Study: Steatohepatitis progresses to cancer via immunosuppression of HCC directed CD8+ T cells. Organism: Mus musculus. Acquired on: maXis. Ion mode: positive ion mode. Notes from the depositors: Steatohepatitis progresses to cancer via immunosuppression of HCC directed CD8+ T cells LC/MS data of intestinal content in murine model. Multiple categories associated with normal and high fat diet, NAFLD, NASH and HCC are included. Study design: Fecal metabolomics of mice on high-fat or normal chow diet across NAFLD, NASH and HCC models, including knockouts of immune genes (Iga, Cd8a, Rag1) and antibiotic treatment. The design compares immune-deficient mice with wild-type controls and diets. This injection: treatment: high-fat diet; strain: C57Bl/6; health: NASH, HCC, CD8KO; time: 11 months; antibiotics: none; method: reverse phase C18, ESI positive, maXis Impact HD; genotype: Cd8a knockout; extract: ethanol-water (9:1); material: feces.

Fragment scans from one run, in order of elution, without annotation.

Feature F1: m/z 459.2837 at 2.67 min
459.2805: 999
342.2060: 815
215.1410: 744
136.0757: 635
86.0961: 581
457.2622: 523
229.1216: 489
457.2289: 436
228.1368: 421
231.1725: 418
120.0814: 397
243.1392: 385
201.1269: 348
456.7375: 328
229.1540: 315
328.1871: 290
293.1183: 250
178.0899: 244
341.2253: 195
110.0692: 188
330.1655: 186
143.1216: 182
337.1725: 180
456.2853: 160
343.2068: 159
329.1912: 151
116.0754: 150
261.1452: 150
457.7791: 144
129.1005: 137
158.1004: 137
166.0896: 133
227.1761: 133
441.2056: 133
147.1143: 129
442.1890: 128

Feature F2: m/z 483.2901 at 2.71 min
481.2621: 999
483.2887: 648
120.0818: 533
86.0974: 283
213.0949: 174
185.0929: 164
136.0744: 163
159.0859: 156
215.1411: 142
334.1543: 134
169.1368: 130
246.1800: 129
474.2870: 129
294.1781: 122
296.1264: 119
444.2491: 118
237.1270: 115
480.2918: 114
278.1152: 110
442.3098: 110
235.1131: 108
171.1157: 107
463.2208: 107
480.2533: 107
129.1032: 106
281.1477: 106
199.1131: 100
409.2078: 100
427.2190: 99
297.1148: 96
147.1139: 92
314.1399: 92
170.0659: 89
247.1312: 88
200.1369: 85
183.1144: 84

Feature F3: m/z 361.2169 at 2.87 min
120.0816: 999
86.0962: 937
213.1269: 748
247.1452: 629
229.1553: 609
245.1316: 455
197.1296: 451
110.0713: 378
251.1558: 363
116.0729: 343
274.1137: 305
273.1289: 301
215.1379: 297
217.1294: 281
132.1010: 262
187.0798: 251
252.1498: 251
270.1744: 251
133.0346: 239
359.1628: 239
346.2122: 231
118.0717: 228
129.1067: 220
352.2156: 220
87.0962: 208
225.1245: 208
136.0782: 197
87.1212: 193
219.1527: 193
130.0498: 189
159.1120: 189
234.1295: 189
198.1331: 185
84.0848: 174
342.2264: 174
200.1485: 170

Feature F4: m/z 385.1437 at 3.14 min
180.1037: 999
303.1720: 692
181.1070: 146
260.1263: 133
304.1758: 130
120.0825: 111
86.0961: 81
219.1152: 68
179.0956: 67
121.0880: 60
383.2176: 58
130.0665: 51
129.1037: 46
124.0757: 45
245.1265: 43
313.1634: 42
136.1156: 39
138.0914: 38
365.1850: 34
383.2584: 34
353.1948: 33
191.1194: 32
195.0877: 31
201.1104: 31
377.1808: 31

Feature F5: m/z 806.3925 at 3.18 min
806.3893: 999
590.3228: 295
542.2549: 281
199.1087: 253
803.3814: 214
804.3984: 206
227.1063: 195
804.4587: 170
126.0562: 168
326.1725: 166
159.0920: 152
230.1233: 150
219.1429: 145
443.1804: 137
173.1304: 116
200.1132: 116
136.0767: 114
190.0903: 114
247.1446: 112
222.0898: 108
330.1490: 108
457.2321: 108
445.2466: 106
189.0870: 102
802.9622: 102
461.2047: 100
525.2463: 98
159.0791: 96
245.1324: 96
802.8937: 96
803.8900: 96
324.1232: 95
803.4643: 95
410.1819: 91
464.2885: 87
557.2044: 87

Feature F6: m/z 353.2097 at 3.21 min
353.2085: 999
139.0521: 870
134.0975: 274
121.0426: 248
182.0524: 71
208.0292: 70
86.0977: 70
249.1244: 60
202.1062: 54
305.1626: 52
345.6914: 48
169.0980: 47
335.1455: 47
351.2163: 47
113.9211: 45
322.1071: 44
160.0948: 40
120.0810: 39
117.0765: 38
159.0861: 38
128.1095: 37
235.0850: 37
107.0534: 36
229.0969: 36
241.0930: 36
237.0539: 35
336.2020: 34
96.0839: 33
272.1160: 33
335.2067: 33
223.1043: 32
332.1508: 32
102.0554: 31
351.1470: 31
170.0602: 30
277.1772: 30

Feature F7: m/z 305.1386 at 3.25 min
180.1041: 999
305.1364: 825
124.0749: 249
303.1729: 200
181.1069: 194
120.0798: 143
182.0820: 125
184.0953: 95
119.0715: 85
145.1030: 84
86.0961: 82
258.1124: 82
113.0591: 79
162.0919: 71
109.1004: 67
138.0892: 67
287.1442: 67
147.0617: 66
166.0901: 66
276.1535: 64
146.0175: 62
172.0989: 61
197.1194: 61
259.1590: 61
290.1471: 61
136.0829: 59
244.2270: 59
236.1136: 57
258.1469: 57
132.0003: 56
284.1016: 56
152.1093: 54
214.1384: 54
139.0376: 52
162.0735: 49
224.0376: 49

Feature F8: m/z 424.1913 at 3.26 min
303.1730: 999
180.1045: 580
304.1763: 151
181.1068: 77
124.0791: 51
424.1921: 49
86.0960: 43
120.0835: 38
299.1030: 35

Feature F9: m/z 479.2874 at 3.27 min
180.1033: 999
120.0818: 739
303.1712: 691
233.1517: 585
479.2857: 553
86.0953: 490
215.1426: 375
362.2089: 326
175.1083: 289
305.1893: 255
477.2275: 242
277.1153: 240
477.7845: 235
249.1314: 225
348.2075: 223
247.1425: 218
426.2405: 218
87.1021: 189
129.1062: 186
118.0891: 181
116.0737: 174
462.2779: 171
352.1674: 152
364.2193: 149
170.0606: 147
200.1429: 147
185.1722: 145
476.2888: 142
304.1728: 140
132.1080: 137
476.0400: 137
219.1498: 135
316.1269: 132
183.1543: 125
284.1262: 125
397.1408: 125

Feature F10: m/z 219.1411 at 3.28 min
219.1443: 999
203.1089: 296
177.0923: 203
199.0856: 195
187.1100: 161
189.1189: 148
188.1411: 140
130.0891: 135
181.0833: 135
121.1074: 131
126.0937: 131
204.1865: 123
197.1184: 110
98.9743: 106
201.1680: 106
165.0938: 89
175.1195: 89
191.1451: 89
204.1153: 85
205.0884: 85
163.0706: 80
135.0481: 76
170.0634: 76
149.0951: 59
188.0466: 55

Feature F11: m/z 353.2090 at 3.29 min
134.0987: 999
139.0526: 703
86.0991: 423
120.0815: 281
208.0341: 281
239.1821: 266
344.6765: 213
351.1601: 206
211.1852: 202
335.2200: 176
123.1219: 168
182.0511: 168
317.2079: 161
149.0141: 153
202.1099: 153
192.1417: 150
334.1745: 150
290.1317: 138
175.0958: 135
346.1793: 135
200.9425: 131
274.1881: 131
351.2306: 131
88.0238: 127
136.0838: 127
187.1143: 123
253.1951: 123
292.1208: 123
332.0990: 123
239.1451: 120
279.0783: 120
295.1703: 120
316.0983: 120
341.7881: 120
254.1667: 116
257.1818: 116

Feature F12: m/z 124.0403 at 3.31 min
124.0409: 999
78.0375: 39

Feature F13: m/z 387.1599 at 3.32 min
180.1041: 999
303.1726: 210
181.1072: 143
385.1797: 105
305.1874: 98
385.2222: 93
124.0768: 56
164.0706: 49
303.1397: 48
109.1000: 46
273.1241: 44
304.1815: 44
385.1458: 44
110.0703: 42
134.0959: 42
86.0975: 41
255.1251: 40
323.1455: 37
307.1996: 36
369.2427: 35
120.0826: 34
126.0581: 34
241.1598: 34
306.1875: 34
229.1578: 33
116.0718: 32
121.0864: 32
263.1445: 32
384.6890: 32
141.0681: 31
162.0950: 31
212.1863: 31
310.8829: 31

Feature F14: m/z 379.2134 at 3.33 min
379.2146: 999
180.0977: 380
219.1573: 350
120.0820: 326
247.1473: 285
121.0644: 273
359.1700: 246
371.1095: 228
377.2314: 225
307.1735: 222
213.1314: 219
359.1293: 210
303.1675: 184
279.1757: 169
370.7438: 169
145.0997: 166
122.0296: 160
377.2763: 157
147.0727: 154
116.0686: 148
122.0587: 145
146.1061: 145
159.0820: 142
86.0937: 133
212.0963: 133
340.2182: 133
267.1711: 130
265.1591: 127
294.1476: 127
360.2319: 127
377.1724: 122
262.1134: 116
332.1631: 116
277.2184: 113
315.6723: 113
132.1022: 110

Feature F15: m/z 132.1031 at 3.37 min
86.0957: 999
132.1036: 781
113.9652: 179

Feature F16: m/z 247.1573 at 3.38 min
229.1436: 999
175.0919: 141
211.1357: 132
147.1143: 113
165.1279: 113
197.0881: 97
237.1235: 91
189.1579: 86
124.1199: 80
93.0694: 77
215.1572: 77
100.0838: 72
214.9952: 72
230.1486: 72
177.1252: 69
199.0693: 69
131.0965: 66
134.9922: 66
228.2800: 66
148.1234: 63
187.1108: 61
218.1287: 58
116.9874: 55
123.1197: 55
125.0943: 55
231.0570: 52
130.0756: 41
200.0053: 41
150.1388: 36

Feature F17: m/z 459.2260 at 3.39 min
303.1730: 999
180.1031: 548
459.2231: 263
304.1770: 160
124.0760: 108
86.0965: 106
157.0637: 84
181.1065: 70
457.3387: 68
244.0925: 66
457.2665: 65
215.1387: 65
290.1047: 62
334.1425: 59
231.1710: 56
120.0804: 49
199.1834: 48
139.0549: 36
185.1333: 33
456.3322: 32

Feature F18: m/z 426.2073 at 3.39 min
180.1043: 999
305.1893: 381
424.1877: 147
181.1059: 143
389.2720: 59
120.0807: 49
426.2075: 49
306.1899: 40
86.0958: 35
126.0958: 34
116.0705: 34

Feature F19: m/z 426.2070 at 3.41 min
180.1040: 999
305.1873: 542
424.1883: 117
181.1079: 116
371.2597: 96
389.2742: 91
306.1909: 84
426.2073: 61
424.2487: 54
126.0910: 47
353.2496: 43
157.1057: 36
390.2735: 35
86.0967: 35

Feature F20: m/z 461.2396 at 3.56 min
180.1042: 999
305.1870: 440
157.0634: 193
306.1903: 125
181.1079: 121
461.2453: 97
459.1966: 69
459.2707: 63
231.1706: 56
319.1665: 49
120.0837: 47
130.0515: 45
126.0929: 44
360.1893: 37
415.2149: 37
197.1288: 36
341.1775: 36
134.0968: 36
438.1664: 36
315.1511: 35
457.7492: 35
409.7178: 34
263.1399: 33
86.0897: 31
233.1564: 31
240.1802: 31

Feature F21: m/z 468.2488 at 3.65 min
344.1750: 999
468.2517: 865
285.1616: 398
466.2377: 289
345.1775: 219
343.1667: 156
271.1456: 86
180.1040: 77
86.0965: 76
286.1672: 67
211.1210: 65
283.1501: 60
299.1844: 56
212.1344: 55
225.1350: 52
188.0362: 47
267.1525: 47
427.1831: 47
187.0736: 46
291.1936: 46
173.1393: 44
197.1322: 44
227.1510: 44
120.0797: 44
136.0821: 43
231.1105: 43
262.1224: 42
319.2086: 42
84.0784: 41
177.1229: 39
451.2863: 39
198.1224: 38
450.2736: 38
452.2622: 38
187.1426: 37
223.8701: 37

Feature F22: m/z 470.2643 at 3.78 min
470.2672: 999
468.2485: 552
345.1777: 548
344.1759: 535
346.1854: 212
468.3109: 161
166.0870: 141
295.2258: 132
301.1576: 131
285.1611: 130
86.0965: 128
286.1651: 119
343.1672: 108
99.0780: 106
467.2633: 95
120.0817: 92
277.2143: 89
241.2011: 84
467.2296: 80
179.1461: 78
451.2942: 74
126.1008: 72
272.1591: 72
217.1312: 69
414.3127: 68
322.1552: 66
270.1432: 63
419.1931: 62
245.1890: 58
220.1369: 53
185.9385: 52
136.0774: 51
213.0921: 51
451.2227: 51
150.0600: 50
453.5014: 50

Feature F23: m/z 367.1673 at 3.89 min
367.1653: 999
270.1109: 288
271.1183: 106
333.1994: 96
347.2258: 85
365.1325: 78
365.2282: 76
126.0914: 70
86.0957: 59
254.2043: 58
138.0506: 53
365.1938: 51
301.1892: 48
243.1373: 47
142.1231: 46
349.2473: 45
365.1646: 45
245.1176: 44
145.1019: 43
332.1814: 43
276.1118: 42
332.2356: 42
147.0566: 41
166.0820: 41
187.0329: 41
229.0503: 41
270.3050: 40
153.0936: 39
197.2407: 39
305.1961: 39
331.2202: 39
112.1205: 37
192.0941: 37
334.6908: 37
143.0946: 36
201.0451: 36

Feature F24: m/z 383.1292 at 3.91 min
301.1578: 999
302.1610: 229
273.1664: 143
303.1625: 113
241.1383: 112
383.1341: 110
269.1872: 79
300.1431: 75
301.0896: 71
283.2287: 66
265.1861: 64
274.0782: 63
209.0919: 61
271.0904: 61
288.8430: 60
381.2802: 60
203.1155: 58
322.2581: 58
349.1639: 58
120.0843: 57
215.1410: 57
142.1008: 55
304.1638: 55
160.0517: 53
349.2076: 53
128.0310: 52
128.0676: 52
144.0582: 52
211.0781: 52
222.1326: 50
270.1755: 50
381.0801: 50
172.0390: 49
244.2183: 49
296.1818: 49
335.1502: 49

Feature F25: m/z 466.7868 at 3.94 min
157.1357: 999
185.1301: 982
374.7270: 782
244.1684: 712
120.0821: 590
465.2514: 590
466.7836: 561
86.0960: 471
411.2937: 459
447.3144: 450
159.0925: 418
147.1100: 405
175.0884: 389
180.1006: 352
306.1664: 344
217.1360: 287
300.1776: 274
465.2226: 270
272.1804: 246
295.2322: 237
464.2773: 233
214.1041: 225
298.2168: 221
318.1877: 221
357.2762: 221
313.1483: 217
158.1410: 213
245.1853: 213
334.1634: 209
375.2265: 209
343.1499: 192
358.2244: 192
245.1303: 188
427.1553: 184
297.1428: 180
464.2383: 180

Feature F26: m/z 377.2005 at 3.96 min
277.2177: 999
295.2233: 736
99.0808: 430
179.1448: 379
375.1794: 370
161.1321: 333
173.1302: 273
296.2214: 254
165.1279: 236
278.2174: 227
107.0833: 222
211.0432: 222
151.1051: 217
358.2443: 217
150.1351: 213
323.0999: 208
327.1923: 190
333.1961: 180
200.0838: 176
296.1931: 176
141.0938: 171
182.0824: 171
229.1344: 171
180.1552: 166
321.0620: 166
124.0822: 162
189.1127: 162
221.0840: 162
230.1172: 162
245.1383: 162
268.1919: 162
331.1659: 162
355.0759: 162
113.0608: 157
152.9918: 157
183.0877: 157

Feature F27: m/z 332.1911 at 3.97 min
332.1918: 999
315.1658: 550
255.1619: 306
219.1400: 212
237.1492: 151
316.1682: 78
209.1540: 77
317.1651: 74
173.1320: 73
191.1466: 66
195.1364: 58
201.1300: 58
287.1422: 55
330.3362: 55
149.1347: 50
135.0831: 47
121.0660: 46
131.0885: 43
107.0882: 38
95.0835: 37
145.1068: 36
298.1591: 34
256.1656: 33
159.1218: 32
220.1392: 32
238.1536: 28
323.1379: 27
315.0656: 26
129.0590: 25
330.2646: 25
161.1006: 24
297.1560: 24
177.1269: 22
297.2234: 22
277.0450: 22
296.1752: 22

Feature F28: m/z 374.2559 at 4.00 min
374.2567: 999
277.2144: 425
269.1746: 300
245.1409: 292
372.2144: 254
372.3486: 239
133.0654: 201
291.2162: 201
146.0978: 190
170.1068: 190
321.2251: 190
157.1043: 186
189.1163: 175
295.2263: 175
339.2314: 171
345.2902: 171
181.1218: 160
311.2380: 160
372.3720: 156
149.1335: 152
183.1241: 148
201.1471: 148
203.0952: 148
259.1823: 148
332.1821: 148
372.1785: 148
211.1244: 144
372.2574: 144
268.1007: 137
270.1979: 137
315.1727: 133
120.0855: 129
337.1634: 129
126.0914: 125
213.1527: 125
221.0437: 122

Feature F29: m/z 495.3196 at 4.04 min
213.1263: 999
184.0731: 333
214.1304: 216
120.0776: 177
347.1315: 122
136.0765: 103
197.1372: 100
495.3141: 96
480.2727: 94
184.1363: 93
368.1911: 89
312.1929: 84
313.1949: 84
493.2638: 84
190.0897: 82
126.0214: 77
462.2735: 77
285.2218: 76
86.0936: 74
178.1280: 74
242.1682: 74
273.1913: 74
326.1511: 74
187.1594: 72
283.1995: 70
381.2462: 70
340.1056: 69
442.2042: 67
93.0341: 65
162.0623: 65
202.0883: 65
325.2288: 65
443.2823: 64
492.2932: 62
296.2992: 60
477.2514: 60

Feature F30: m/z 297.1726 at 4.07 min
126.0921: 999
297.1733: 619
124.0765: 547
285.1613: 544
83.0864: 465
125.0852: 431
271.1504: 366
269.1372: 209
278.1683: 209
211.1294: 205
165.0796: 178
180.1498: 175
231.0941: 154
136.0795: 150
179.1441: 144
254.1527: 133
228.8224: 130
119.0890: 123
277.2163: 116
275.1208: 110
283.1462: 106
205.1180: 103
268.1440: 103
277.1428: 103
81.0695: 96
204.1026: 96
225.1339: 96
150.0581: 92
164.0729: 92
183.0872: 92
197.1123: 92
266.8795: 89
109.1144: 86
117.0734: 86
180.0914: 86
196.1020: 86

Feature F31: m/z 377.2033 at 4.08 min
295.2304: 999
277.2188: 717
179.1445: 512
161.1362: 460
163.1219: 254
139.0768: 233
125.0946: 230
151.1134: 198
297.2225: 198
227.1313: 191
100.0779: 185
245.1373: 185
95.0848: 174
99.0812: 174
159.1206: 174
357.2419: 171
343.2328: 164
375.2091: 157
185.1358: 153
189.1182: 153
213.1248: 153
319.1465: 153
339.1911: 153
329.1477: 150
218.2089: 143
346.1315: 143
310.2803: 136
252.1891: 132
112.0852: 129
131.0476: 129
165.1299: 129
209.1177: 129
278.2201: 129
175.1169: 125
230.0956: 125
333.1632: 125

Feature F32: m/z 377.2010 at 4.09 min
277.2177: 999
295.2299: 908
179.1447: 546
278.2161: 344
228.1283: 315
99.0801: 250
245.1425: 221
375.1821: 210
241.1969: 206
185.1316: 195
164.1139: 192
150.0648: 188
163.1138: 188
147.1187: 177
209.1224: 170
357.2213: 156
161.1335: 152
362.1107: 152
166.0866: 145
125.0945: 141
259.1052: 141
297.2220: 141
227.1304: 138
175.1130: 134
221.1542: 134
368.1457: 134
375.2192: 130
181.1025: 127
350.1974: 127
195.1387: 123
269.1563: 123
311.2346: 123
313.6611: 123
337.1906: 123
135.1137: 119
257.1257: 119

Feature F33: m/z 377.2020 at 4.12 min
277.2174: 999
151.1138: 334
209.1196: 303
295.2279: 292
99.0804: 254
116.0739: 185
145.1034: 185
137.1008: 181
328.2307: 178
375.1882: 178
377.1985: 178
359.1820: 157
131.0830: 153
163.1463: 150
342.1700: 146
193.1039: 139
361.2484: 139
375.2635: 136
343.2208: 132
357.2424: 132
367.6681: 129
300.1784: 125
334.0651: 122
95.0733: 115
153.0902: 115
156.0751: 115
81.0669: 111
162.0930: 111
179.0386: 111
246.1418: 111
337.1575: 111
356.8404: 111
123.1225: 108
355.1929: 108
155.0890: 104
189.1139: 104

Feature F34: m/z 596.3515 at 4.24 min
593.3313: 999
596.3521: 744
344.1722: 741
470.2647: 683
345.1803: 673
594.3329: 457
343.1675: 363
285.1638: 203
346.1836: 132
471.2696: 132
225.1417: 120
86.0960: 112
469.2577: 101
594.3840: 88
286.1646: 83
468.2511: 71
273.1639: 61
334.1676: 61
301.1582: 59
593.2494: 58
180.1013: 52
164.0741: 50
593.6912: 50
284.1455: 46
594.2240: 45
120.0843: 44
271.1971: 42
388.1835: 42
166.0883: 41
593.8849: 41
594.1265: 41
536.7491: 40
187.0600: 39
325.1663: 39
447.2686: 38
458.6988: 38

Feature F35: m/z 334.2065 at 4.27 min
334.2077: 999
317.1843: 692
171.1169: 372
221.1579: 368
193.1601: 337
239.1698: 311
318.1804: 289
231.1107: 263
251.1974: 223
318.2101: 219
129.0685: 206
332.6718: 206
131.0847: 202
211.1160: 202
123.0796: 197
137.0973: 197
116.9270: 193
332.1405: 180
222.1141: 175
257.1831: 175
175.1501: 171
245.0499: 171
179.1521: 162
249.1839: 162
283.7122: 162
231.1796: 158
167.0276: 153
212.1257: 153
271.1508: 153
123.0581: 145
149.1032: 145
315.6699: 145
173.0733: 140
327.1116: 140
110.0554: 136
100.0776: 131

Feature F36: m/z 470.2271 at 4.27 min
345.1462: 999
470.2340: 311
346.1477: 204
317.1505: 84
213.1483: 74
467.2578: 64
429.2550: 60
214.1043: 56
180.1063: 52
467.2171: 49
143.0873: 48
468.2958: 46
468.2158: 44
86.0948: 35
357.0451: 35
121.0434: 35
225.1105: 35
468.2568: 35
436.2196: 33
450.2716: 33
227.0842: 32
348.1429: 32
460.2333: 32
220.0940: 32
284.1270: 32
467.7439: 32
259.1263: 31
397.2990: 31
467.9786: 31
136.0737: 30
239.1216: 30
389.2542: 30

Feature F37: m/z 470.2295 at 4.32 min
345.1473: 999
470.2357: 511
346.1500: 218
266.1216: 74
468.2796: 59
317.1493: 57
285.1313: 55
468.2140: 44
213.1060: 42
347.1549: 40
116.0728: 40
423.3428: 38
239.1139: 37
408.1657: 37
430.7235: 35
343.1683: 34
450.1912: 34
406.7128: 33
123.1236: 32
439.2639: 32
240.1342: 32
141.0771: 31
467.2762: 31

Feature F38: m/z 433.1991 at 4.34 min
433.2006: 999
417.3350: 869
294.0981: 748
335.1939: 489
266.1051: 353
295.1015: 347
147.1209: 340
235.1316: 275
415.1850: 263
173.1330: 247
159.1203: 220
166.0890: 220
145.1074: 201
418.3380: 195
413.2092: 192
148.0778: 182
262.1087: 176
431.3197: 173
330.1578: 170
248.1023: 164
303.1721: 164
236.1317: 155
292.1248: 152
160.0778: 149
124.0807: 145
238.7618: 142
305.1196: 142
256.0849: 133
404.2473: 133
237.1274: 130
213.1627: 127
287.2144: 127
342.1659: 127
166.0706: 124
176.1457: 124
283.2505: 124

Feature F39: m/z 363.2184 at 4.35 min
363.2216: 999
121.0636: 283
269.1983: 247
285.1878: 222
91.0583: 211
345.2462: 196
284.1573: 193
343.2312: 182
120.0813: 178
310.1431: 171
310.1882: 156
150.0572: 153
219.1406: 153
227.9292: 153
243.1151: 149
346.2443: 145
157.1022: 142
174.1330: 142
255.1202: 142
319.1696: 142
216.1609: 131
287.1742: 131
99.0836: 127
207.1479: 124
325.1989: 124
129.0719: 120
135.1198: 120
234.1588: 120
238.1166: 120
328.2101: 120
177.1326: 116
245.0870: 116
245.1513: 116
304.2096: 113
143.0832: 109
222.1455: 109

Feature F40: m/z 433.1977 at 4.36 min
433.1982: 999
417.3369: 672
335.2021: 508
266.1054: 494
294.1000: 363
166.0897: 321
289.1897: 301
271.2044: 261
381.2534: 199
415.1952: 190
431.2729: 179
120.0839: 170
206.0880: 162
248.0950: 159
336.2026: 159
288.1642: 150
295.2165: 142
397.2399: 136
403.7494: 136
431.3183: 136
109.1037: 133
236.1289: 133
136.0794: 131
231.0838: 128
417.2954: 128
185.1354: 125
237.1332: 125
431.2088: 125
120.0658: 119
404.2580: 119
241.1443: 116
323.1439: 116
220.0990: 114
301.2551: 114
351.6855: 114
416.1893: 114
